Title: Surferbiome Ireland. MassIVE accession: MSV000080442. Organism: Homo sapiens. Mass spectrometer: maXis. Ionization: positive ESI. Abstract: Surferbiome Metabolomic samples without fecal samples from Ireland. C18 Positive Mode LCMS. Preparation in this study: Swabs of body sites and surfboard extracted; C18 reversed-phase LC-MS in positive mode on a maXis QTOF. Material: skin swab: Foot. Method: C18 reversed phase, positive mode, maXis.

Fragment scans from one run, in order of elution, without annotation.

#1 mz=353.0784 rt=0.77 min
Mz 353.0817 Int 1000 / Mz 350.3224 Int 146 /
Mz 255.8620 Int 111 / Mz 238.9072 Int 108 /
Mz 252.8724 Int 104 / Mz 205.0897 Int 91 /
Mz 295.0372 Int 91 / Mz 313.0099 Int 91 /
Mz 329.1692 Int 88 / Mz 230.1395 Int 83

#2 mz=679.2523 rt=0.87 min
Mz 365.1352 Int 1000 / Mz 337.1037 Int 392 /
Mz 366.1389 Int 161 / Mz 338.1084 Int 61 /
Mz 367.1415 Int 49 / Mz 339.1080 Int 39

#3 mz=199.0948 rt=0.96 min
Mz 125.0613 Int 1000 / Mz 199.0960 Int 859 /
Mz 180.0852 Int 828 / Mz 165.0886 Int 633 /
Mz 123.0862 Int 602 / Mz 156.0442 Int 555 /
Mz 97.0664 Int 539 / Mz 95.0519 Int 531 /
Mz 170.9996 Int 531 / Mz 183.1045 Int 516

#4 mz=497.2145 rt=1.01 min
Mz 337.1057 Int 1000 / Mz 185.0815 Int 196 /
Mz 338.1106 Int 127 / Mz 365.1382 Int 116 /
Mz 337.1548 Int 93 / Mz 339.1082 Int 76 /
Mz 209.0786 Int 70 / Mz 120.0768 Int 69 /
Mz 223.0992 Int 66 / Mz 259.0675 Int 66

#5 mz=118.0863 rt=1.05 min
Mz 118.0872 Int 1000 / Mz 117.0833 Int 151 /
Mz 117.0487 Int 148 / Mz 117.1026 Int 143 /
Mz 118.1245 Int 126

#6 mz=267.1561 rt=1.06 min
Mz 267.1565 Int 1000 / Mz 136.0591 Int 756 /
Mz 123.1150 Int 593 / Mz 231.1358 Int 500 /
Mz 152.0549 Int 436 / Mz 209.0918 Int 424 /
Mz 133.1050 Int 395 / Mz 98.9734 Int 390 /
Mz 209.0688 Int 390 / Mz 249.1530 Int 384

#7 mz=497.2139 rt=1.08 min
Mz 337.1036 Int 1000 / Mz 338.1068 Int 433 /
Mz 365.1324 Int 138 / Mz 337.1565 Int 120 /
Mz 209.0792 Int 101 / Mz 185.0819 Int 65 /
Mz 305.0672 Int 65 / Mz 266.1478 Int 63 /
Mz 225.9968 Int 59 / Mz 199.0430 Int 58

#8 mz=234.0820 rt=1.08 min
Mz 234.0812 Int 1000 / Mz 181.0853 Int 631 /
Mz 199.1017 Int 605 / Mz 199.1367 Int 513 /
Mz 139.9893 Int 480 / Mz 112.0810 Int 461 /
Mz 207.0273 Int 421 / Mz 157.0985 Int 408 /
Mz 167.0790 Int 395 / Mz 111.0815 Int 388

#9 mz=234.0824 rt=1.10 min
Mz 234.0816 Int 1000 / Mz 199.0963 Int 482 /
Mz 217.1049 Int 380 / Mz 121.0678 Int 310 /
Mz 105.0399 Int 296 / Mz 147.9453 Int 296 /
Mz 218.1148 Int 296 / Mz 207.0530 Int 287 /
Mz 139.0782 Int 283 / Mz 181.0882 Int 278

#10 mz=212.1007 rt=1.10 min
Mz 149.0600 Int 1000 / Mz 105.0335 Int 257 /
Mz 150.0625 Int 206 / Mz 107.0460 Int 55 /
Mz 153.0551 Int 54 / Mz 193.1253 Int 54 /
Mz 106.0369 Int 49 / Mz 153.0874 Int 43 /
Mz 195.0983 Int 41 / Mz 163.0444 Int 40

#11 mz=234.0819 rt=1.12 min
Mz 234.0847 Int 1000 / Mz 199.0974 Int 591 /
Mz 111.0804 Int 516 / Mz 105.0685 Int 366 /
Mz 124.1294 Int 366 / Mz 129.0676 Int 339 /
Mz 135.0800 Int 328 / Mz 127.0767 Int 323 /
Mz 141.0898 Int 317 / Mz 181.0833 Int 307

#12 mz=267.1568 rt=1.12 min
Mz 267.1582 Int 1000 / Mz 183.1040 Int 382 /
Mz 179.0091 Int 357 / Mz 192.9376 Int 353 /
Mz 177.1205 Int 348 / Mz 231.2113 Int 348 /
Mz 140.0387 Int 338 / Mz 178.0662 Int 319 /
Mz 75.9405 Int 309 / Mz 131.0717 Int 309

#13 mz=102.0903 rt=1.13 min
Mz 102.0917 Int 1000 / Mz 84.9569 Int 265 /
Mz 88.0201 Int 151

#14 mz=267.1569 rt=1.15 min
Mz 267.1582 Int 1000 / Mz 167.0687 Int 992 /
Mz 132.1012 Int 910 / Mz 80.9917 Int 803 /
Mz 149.0668 Int 664 / Mz 246.1686 Int 647 /
Mz 199.0850 Int 582 / Mz 231.1447 Int 565 /
Mz 135.0776 Int 524 / Mz 233.1861 Int 517

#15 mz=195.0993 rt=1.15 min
Mz 195.1007 Int 1000 / Mz 91.0521 Int 699 /
Mz 137.0625 Int 592 / Mz 159.0958 Int 563 /
Mz 155.1069 Int 534 / Mz 176.9696 Int 534 /
Mz 135.0868 Int 495 / Mz 165.0578 Int 427 /
Mz 181.1323 Int 408 / Mz 179.0914 Int 398

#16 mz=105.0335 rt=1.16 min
Mz 105.0320 Int 1000 / Mz 79.0499 Int 461

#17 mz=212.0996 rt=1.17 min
Mz 149.0599 Int 1000 / Mz 105.0322 Int 316 /
Mz 150.0650 Int 111 / Mz 151.0372 Int 80 /
Mz 195.1014 Int 71 / Mz 135.1145 Int 66 /
Mz 125.0576 Int 64 / Mz 140.0410 Int 41 /
Mz 169.0740 Int 40 / Mz 123.0764 Int 39

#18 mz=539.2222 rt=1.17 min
Mz 337.1041 Int 1000 / Mz 225.1081 Int 297 /
Mz 338.1078 Int 236 / Mz 365.1356 Int 134 /
Mz 337.1474 Int 133 / Mz 222.8401 Int 103 /
Mz 149.0609 Int 94 / Mz 224.0971 Int 94 /
Mz 339.1112 Int 90 / Mz 223.0879 Int 85

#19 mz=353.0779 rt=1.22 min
Mz 183.1009 Int 1000 / Mz 101.0628 Int 658 /
Mz 180.0932 Int 658 / Mz 351.1602 Int 658 /
Mz 201.1194 Int 614 / Mz 303.0950 Int 605 /
Mz 295.0135 Int 588 / Mz 195.0640 Int 579 /
Mz 181.0816 Int 562 / Mz 197.0501 Int 535

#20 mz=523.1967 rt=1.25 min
Mz 365.1364 Int 1000 / Mz 337.1052 Int 545 /
Mz 207.1103 Int 143 / Mz 366.1389 Int 141 /
Mz 338.1121 Int 135 / Mz 365.1875 Int 135 /
Mz 145.0582 Int 131 / Mz 283.1544 Int 123 /
Mz 159.0959 Int 119 / Mz 245.0348 Int 119

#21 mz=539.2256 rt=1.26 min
Mz 337.1040 Int 1000 / Mz 225.1112 Int 370 /
Mz 365.1440 Int 131 / Mz 338.1042 Int 126 /
Mz 226.1135 Int 124 / Mz 366.1347 Int 121 /
Mz 183.1122 Int 113 / Mz 82.0291 Int 111 /
Mz 283.1478 Int 111 / Mz 465.2355 Int 108

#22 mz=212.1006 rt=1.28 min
Mz 149.0590 Int 1000 / Mz 105.0338 Int 603 /
Mz 150.0632 Int 139 / Mz 151.0402 Int 101 /
Mz 125.0611 Int 87 / Mz 153.0535 Int 87 /
Mz 195.1292 Int 76 / Mz 212.1022 Int 72 /
Mz 107.0492 Int 59 / Mz 113.1019 Int 54

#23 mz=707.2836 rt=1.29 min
Mz 365.1353 Int 1000 / Mz 366.1356 Int 330 /
Mz 391.2362 Int 185 / Mz 251.0866 Int 182 /
Mz 367.1451 Int 167 / Mz 413.1358 Int 167 /
Mz 409.0571 Int 155 / Mz 480.1843 Int 155 /
Mz 567.1375 Int 149 / Mz 348.9660 Int 146

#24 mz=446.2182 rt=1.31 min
Mz 132.1003 Int 1000 / Mz 227.0588 Int 469 /
Mz 261.1174 Int 463 / Mz 86.0985 Int 449 /
Mz 101.0607 Int 435 / Mz 234.0794 Int 435 /
Mz 225.1041 Int 408 / Mz 317.1700 Int 408 /
Mz 233.0776 Int 401 / Mz 326.1359 Int 395

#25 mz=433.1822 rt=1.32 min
Mz 225.1109 Int 1000 / Mz 233.0780 Int 609 /
Mz 118.0863 Int 529 / Mz 149.0571 Int 458 /
Mz 223.0925 Int 458 / Mz 237.1489 Int 355 /
Mz 229.1123 Int 342 / Mz 179.0356 Int 333 /
Mz 153.0540 Int 293 / Mz 233.1102 Int 293

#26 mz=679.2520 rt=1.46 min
Mz 365.1374 Int 1000 / Mz 337.1050 Int 684 /
Mz 366.1371 Int 174 / Mz 338.1064 Int 98 /
Mz 367.1425 Int 83 / Mz 330.2668 Int 63 /
Mz 296.1653 Int 56 / Mz 365.1959 Int 54 /
Mz 304.1619 Int 45 / Mz 149.0549 Int 40

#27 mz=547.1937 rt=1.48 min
Mz 337.1056 Int 1000 / Mz 338.1069 Int 172 /
Mz 233.0800 Int 116 / Mz 163.0753 Int 62 /
Mz 416.0133 Int 44 / Mz 285.0340 Int 40 /
Mz 351.0968 Int 36 / Mz 337.1795 Int 33 /
Mz 175.0261 Int 33 / Mz 130.9875 Int 32

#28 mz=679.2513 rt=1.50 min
Mz 365.1356 Int 1000 / Mz 337.1054 Int 466 /
Mz 366.1403 Int 163 / Mz 338.1067 Int 103 /
Mz 366.1829 Int 56 / Mz 164.0796 Int 55 /
Mz 367.1342 Int 49 / Mz 453.0455 Int 32 /
Mz 87.9437 Int 32 / Mz 365.1914 Int 30

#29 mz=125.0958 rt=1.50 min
Mz 125.0945 Int 1000 / Mz 107.0842 Int 695 /
Mz 97.0625 Int 493 / Mz 108.0438 Int 383 /
Mz 108.1037 Int 305 / Mz 106.9905 Int 286 /
Mz 92.0545 Int 266 / Mz 79.0518 Int 110

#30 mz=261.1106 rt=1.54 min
Mz 261.1103 Int 1000 / Mz 149.0935 Int 391 /
Mz 243.1588 Int 380 / Mz 181.0627 Int 293 /
Mz 245.1405 Int 283 / Mz 227.1604 Int 261 /
Mz 245.1000 Int 261 / Mz 97.0996 Int 239 /
Mz 221.0751 Int 239 / Mz 245.0751 Int 239

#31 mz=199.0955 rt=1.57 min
Mz 199.0926 Int 1000 / Mz 165.1114 Int 611 /
Mz 167.0327 Int 573 / Mz 129.0562 Int 557 /
Mz 137.0927 Int 557 / Mz 110.0593 Int 496 /
Mz 183.0636 Int 496 / Mz 141.1039 Int 458 /
Mz 153.0933 Int 458 / Mz 94.0737 Int 450

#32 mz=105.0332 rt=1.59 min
Mz 105.0322 Int 1000 / Mz 101.5309 Int 157

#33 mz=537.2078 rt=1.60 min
Mz 337.1048 Int 1000 / Mz 338.1072 Int 246 /
Mz 225.1075 Int 171 / Mz 267.1509 Int 119 /
Mz 172.0984 Int 113 / Mz 339.1101 Int 106 /
Mz 336.1302 Int 96 / Mz 477.6525 Int 94 /
Mz 215.1161 Int 93 / Mz 220.2161 Int 88

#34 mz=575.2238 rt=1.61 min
Mz 337.1050 Int 1000 / Mz 365.1362 Int 671 /
Mz 366.1465 Int 433 / Mz 261.1096 Int 427 /
Mz 338.1071 Int 294 / Mz 233.0773 Int 175 /
Mz 263.0953 Int 142 / Mz 334.1578 Int 131 /
Mz 175.0761 Int 129 / Mz 239.1306 Int 125

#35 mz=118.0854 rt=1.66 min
Mz 118.0850 Int 1000 / Mz 107.7360 Int 110

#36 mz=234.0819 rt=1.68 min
Mz 234.0815 Int 1000 / Mz 185.1134 Int 396 /
Mz 174.9656 Int 367 / Mz 199.0948 Int 363 /
Mz 205.0727 Int 363 / Mz 225.1042 Int 343 /
Mz 199.1350 Int 338 / Mz 153.0860 Int 309 /
Mz 186.7778 Int 309 / Mz 146.0390 Int 295

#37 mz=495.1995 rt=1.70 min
Mz 337.1056 Int 1000 / Mz 185.0800 Int 172 /
Mz 338.1084 Int 157 / Mz 227.0930 Int 100 /
Mz 339.1104 Int 71 / Mz 260.0955 Int 69 /
Mz 281.1004 Int 69 / Mz 489.1593 Int 64 /
Mz 279.1146 Int 62 / Mz 338.0496 Int 59

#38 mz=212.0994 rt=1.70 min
Mz 149.0594 Int 1000 / Mz 105.0324 Int 303 /
Mz 195.0990 Int 57 / Mz 150.0643 Int 55 /
Mz 129.0585 Int 43 / Mz 195.1201 Int 41 /
Mz 123.1104 Int 39 / Mz 155.0747 Int 38 /
Mz 153.1031 Int 37 / Mz 163.0337 Int 35

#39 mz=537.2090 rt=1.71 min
Mz 337.1049 Int 1000 / Mz 225.1084 Int 247 /
Mz 338.1069 Int 158 / Mz 149.0595 Int 150 /
Mz 223.0954 Int 83 / Mz 220.0566 Int 80 /
Mz 339.1067 Int 78 / Mz 243.0923 Int 77 /
Mz 305.1121 Int 77 / Mz 367.1505 Int 73

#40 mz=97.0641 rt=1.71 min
Mz 97.0648 Int 1000 / Mz 78.9969 Int 478

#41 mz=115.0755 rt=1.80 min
Mz 115.0780 Int 1000 / Mz 97.0626 Int 504 /
Mz 87.0437 Int 468 / Mz 80.0197 Int 269

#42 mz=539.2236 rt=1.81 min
Mz 337.1057 Int 1000 / Mz 365.1329 Int 320 /
Mz 338.1086 Int 275 / Mz 225.1113 Int 259 /
Mz 223.0944 Int 160 / Mz 339.1161 Int 97 /
Mz 523.1476 Int 79 / Mz 335.3398 Int 64 /
Mz 353.1234 Int 63 / Mz 259.0825 Int 60

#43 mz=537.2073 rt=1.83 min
Mz 337.1046 Int 1000 / Mz 365.1298 Int 206 /
Mz 338.1099 Int 194 / Mz 225.1092 Int 73 /
Mz 277.0629 Int 56 / Mz 317.1311 Int 54 /
Mz 215.0607 Int 52 / Mz 262.0131 Int 52 /
Mz 337.1696 Int 52 / Mz 223.0981 Int 52

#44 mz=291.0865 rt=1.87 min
Mz 123.0454 Int 1000 / Mz 139.0386 Int 728 /
Mz 147.0459 Int 634 / Mz 161.0611 Int 625 /
Mz 151.0381 Int 554 / Mz 265.0886 Int 451 /
Mz 264.0539 Int 357 / Mz 282.1018 Int 338 /
Mz 140.0435 Int 324 / Mz 90.0534 Int 310

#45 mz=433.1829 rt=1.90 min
Mz 233.0781 Int 1000 / Mz 225.1094 Int 463 /
Mz 261.1076 Int 344 / Mz 223.0939 Int 310 /
Mz 381.1266 Int 170 / Mz 225.0654 Int 163 /
Mz 235.0903 Int 154 / Mz 149.0621 Int 152 /
Mz 202.0749 Int 143 / Mz 335.0923 Int 141

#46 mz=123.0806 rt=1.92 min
Mz 123.0799 Int 1000 / Mz 102.0342 Int 269

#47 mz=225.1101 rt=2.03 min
Mz 225.1077 Int 1000 / Mz 207.1011 Int 207 /
Mz 95.0441 Int 203 / Mz 209.1579 Int 183 /
Mz 139.0736 Int 176 / Mz 121.1007 Int 170 /
Mz 111.0773 Int 163 / Mz 161.1384 Int 163 /
Mz 160.9946 Int 152 / Mz 147.0811 Int 150

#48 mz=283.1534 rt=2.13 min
Mz 283.1511 Int 1000 / Mz 264.1347 Int 207 /
Mz 187.1086 Int 172 / Mz 131.0831 Int 170 /
Mz 177.1126 Int 156 / Mz 118.0770 Int 138 /
Mz 279.0785 Int 135 / Mz 126.1173 Int 127 /
Mz 145.0462 Int 127 / Mz 169.0531 Int 122

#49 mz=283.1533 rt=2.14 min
Mz 283.1567 Int 1000 / Mz 133.0973 Int 404 /
Mz 89.0576 Int 358 / Mz 183.0991 Int 354 /
Mz 262.1359 Int 337 / Mz 95.0598 Int 305 /
Mz 265.1525 Int 302 / Mz 187.0989 Int 260 /
Mz 121.0637 Int 249 / Mz 105.0340 Int 242

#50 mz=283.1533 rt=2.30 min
Mz 283.1514 Int 1000 / Mz 189.1240 Int 418 /
Mz 265.1438 Int 350 / Mz 249.1473 Int 300 /
Mz 155.1073 Int 297 / Mz 191.1062 Int 295 /
Mz 143.0876 Int 260 / Mz 281.1352 Int 237 /
Mz 127.1106 Int 234 / Mz 97.0674 Int 211

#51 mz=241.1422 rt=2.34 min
Mz 241.1407 Int 1000 / Mz 223.1330 Int 260 /
Mz 225.1518 Int 235 / Mz 207.1375 Int 224 /
Mz 153.0924 Int 199 / Mz 174.9656 Int 185 /
Mz 223.0979 Int 154 / Mz 223.2054 Int 144 /
Mz 101.0567 Int 140 / Mz 195.1446 Int 140

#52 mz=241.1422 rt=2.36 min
Mz 241.1405 Int 1000 / Mz 205.1228 Int 295 /
Mz 223.1310 Int 258 / Mz 195.1407 Int 228 /
Mz 163.0744 Int 188 / Mz 225.1458 Int 183 /
Mz 139.1110 Int 167 / Mz 137.0950 Int 160 /
Mz 164.0786 Int 158 / Mz 123.0802 Int 156

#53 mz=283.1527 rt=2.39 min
Mz 283.1514 Int 1000 / Mz 265.1448 Int 230 /
Mz 99.0441 Int 176 / Mz 265.1141 Int 176 /
Mz 267.1595 Int 176 / Mz 281.1365 Int 172 /
Mz 231.1340 Int 171 / Mz 209.1112 Int 167 /
Mz 249.1479 Int 161 / Mz 222.0871 Int 151

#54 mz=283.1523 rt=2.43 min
Mz 283.1514 Int 1000 / Mz 265.1473 Int 185 /
Mz 123.0781 Int 115 / Mz 207.1010 Int 109 /
Mz 231.1367 Int 108 / Mz 161.0929 Int 97 /
Mz 99.0421 Int 88 / Mz 266.1412 Int 85 /
Mz 107.0851 Int 83 / Mz 189.0952 Int 81

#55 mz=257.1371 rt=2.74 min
Mz 257.1376 Int 1000 / Mz 163.0778 Int 479 /
Mz 240.1279 Int 463 / Mz 165.0906 Int 364 /
Mz 181.1204 Int 336 / Mz 153.0887 Int 287 /
Mz 239.1256 Int 284 / Mz 156.1214 Int 238 /
Mz 221.1213 Int 238 / Mz 147.0450 Int 225

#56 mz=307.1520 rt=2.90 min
Mz 307.1520 Int 1000 / Mz 291.1930 Int 121 /
Mz 305.1346 Int 111 / Mz 249.1161 Int 105 /
Mz 237.0302 Int 104 / Mz 253.1355 Int 102 /
Mz 123.0402 Int 93 / Mz 287.1663 Int 92 /
Mz 197.1186 Int 88 / Mz 218.8587 Int 86

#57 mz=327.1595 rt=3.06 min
Mz 327.1596 Int 1000 / Mz 325.1964 Int 611 /
Mz 163.0746 Int 597 / Mz 168.1198 Int 524 /
Mz 311.1281 Int 510 / Mz 325.1642 Int 507 /
Mz 291.1999 Int 473 / Mz 293.2104 Int 369 /
Mz 209.1556 Int 332 / Mz 133.0852 Int 330

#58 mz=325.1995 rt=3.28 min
Mz 325.1981 Int 1000 / Mz 123.0784 Int 190 /
Mz 230.0688 Int 185 / Mz 291.1966 Int 166 /
Mz 137.0599 Int 154 / Mz 323.1580 Int 153 /
Mz 323.1840 Int 148 / Mz 105.0308 Int 139 /
Mz 95.0869 Int 131 / Mz 203.1390 Int 127

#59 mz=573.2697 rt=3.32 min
Mz 365.1377 Int 1000 / Mz 149.0592 Int 660 /
Mz 211.0979 Int 458 / Mz 327.1576 Int 257 /
Mz 366.1388 Int 254 / Mz 137.0602 Int 225 /
Mz 365.1943 Int 212 / Mz 105.0326 Int 190 /
Mz 212.1023 Int 163 / Mz 233.0784 Int 141

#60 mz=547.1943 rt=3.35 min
Mz 337.1049 Int 1000 / Mz 338.1092 Int 248 /
Mz 233.0783 Int 190 / Mz 181.0499 Int 153 /
Mz 337.1965 Int 72 / Mz 234.0818 Int 57 /
Mz 337.1578 Int 56 / Mz 335.1823 Int 43 /
Mz 343.1035 Int 41 / Mz 185.0806 Int 40
